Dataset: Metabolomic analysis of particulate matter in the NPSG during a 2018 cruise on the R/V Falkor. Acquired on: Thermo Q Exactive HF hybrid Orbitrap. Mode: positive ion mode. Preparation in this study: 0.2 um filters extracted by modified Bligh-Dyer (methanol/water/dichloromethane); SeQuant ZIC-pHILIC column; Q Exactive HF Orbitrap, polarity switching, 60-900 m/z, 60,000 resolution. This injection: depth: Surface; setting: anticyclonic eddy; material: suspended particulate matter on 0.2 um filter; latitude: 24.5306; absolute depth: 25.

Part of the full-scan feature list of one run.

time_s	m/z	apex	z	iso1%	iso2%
150	62.982	5.6e4	-	-	-
151	116.119	8.9e4	-	-	-
151	197.081	4.1e4	-	-	-
154	379.216	5.5e4	-	-	-
154	198.113	5.4e4	-	-	-
154	96.045	5.3e4	-	-	-
155	103.087	5.8e4	-	-	-
155	323.188	5.0e4	-	-	-
155	321.211	5.0e4	-	-	-
155	336.238	4.5e4	-	-	-
155	240.142	4.5e4	-	-	-
155	116.079	4.4e4	-	-	-
156	168.096	6.9e4	-	-	-
156	358.222	5.0e4	-	-	-
156	237.159	4.6e4	-	-	-
156	492.281	4.4e4	-	-	-
157	294.952	8.5e4	-	-	-
157	97.040	8.5e4	-	-	-
157	420.223	5.8e4	-	-	-
157	363.222	4.9e4	-	-	-
157	279.159	4.8e4	-	-	-
158	218.103	4.2e4	-	-	-
159	102.034	5.0e4	-	-	-
160	253.108	8.7e4	-	-	-
160	278.212	4.9e4	-	-	-
163	234.077	1.0e5	-	-	-
163	235.098	6.5e4	-	-	-
163	278.196	5.4e4	-	-	-
163	295.153	5.4e4	-	-	-
163	313.126	5.4e4	-	-	-
163	220.154	4.9e4	-	-	-
163	355.174	4.8e4	-	-	-
164	131.075	1.2e5	-	-	-
164	344.207	6.8e4	-	-	-
164	240.123	5.5e4	-	-	-
165	301.127	7.2e4	-	-	-
165	97.102	5.9e4	-	-	-
165	327.142	5.3e4	-	-	-
165	234.064	5.0e4	-	-	-
165	345.191	4.9e4	-	-	-
165	184.097	4.4e4	-	-	-
165	88.040	4.8e4	-	-	-
165	369.228	4.8e4	-	-	-
166	309.169	5.9e4	-	-	-
166	392.265	5.4e4	-	-	-
166	126.092	5.3e4	-	-	-
166	281.174	5.2e4	-	-	-
166	214.107	4.8e4	-	-	-
166	105.045	4.6e4	-	-	-
167	318.228	6.6e4	-	-	-
167	124.112	6.3e4	-	-	-
167	402.248	6.1e4	-	-	-
167	399.200	5.6e4	-	-	-
167	258.170	4.8e4	-	-	-
167	365.237	4.6e4	-	-	-
168	279.159	5.5e4	-	-	-
168	198.113	4.6e4	-	-	-
170	426.270	5.3e4	-	-	-
170	142.086	5.0e4	-	-	-
172	88.051	4.1e4	-	-	-
173	107.050	5.0e4	-	-	-
174	87.056	7.7e4	-	-	-
174	232.191	5.9e4	-	-	-
174	82.538	5.8e4	-	-	-
174	398.239	5.1e4	-	-	-
175	136.062	7.6e4	-	-	-
175	102.034	5.0e4	-	-	-
176	110.069	5.2e4	-	-	-
177	252.109	2.2e5	-	-	-
177	145.986	1.8e5	-	-	-
177	237.911	9.6e4	-	-	-
177	411.989	7.3e4	-	-	-
177	388.233	5.8e4	-	-	-
177	116.079	5.2e4	-	-	-
177	121.966	5.0e4	-	-	-
178	297.050	4.8e4	-	-	-
180	103.956	1.1e5	-	-	-
180	212.136	5.0e4	-	-	-
180	369.228	4.9e4	-	-	-
181	184.097	5.4e4	-	-	-
181	313.996	5.0e4	-	-	-
181	385.184	4.5e4	-	-	-
182	195.081	1.2e5	-	-	-
182	243.159	6.2e4	-	-	-
182	103.087	5.4e4	-	-	-
182	188.092	5.3e4	-	-	-
182	339.180	5.0e4	-	-	-
183	270.134	9.8e4	-	-	-
183	147.984	7.2e4	-	-	-
183	369.189	6.0e4	-	-	-
183	363.221	5.8e4	-	-	-
183	241.003	5.5e4	-	-	-
183	167.118	5.3e4	-	-	-
183	309.169	5.3e4	-	-	-
183	464.286	5.1e4	-	-	-
183	476.285	4.1e4	-	-	-
184	220.154	5.0e4	-	-	-
184	214.107	5.0e4	-	-	-
184	296.170	4.7e4	-	-	-
184	237.160	4.4e4	-	-	-
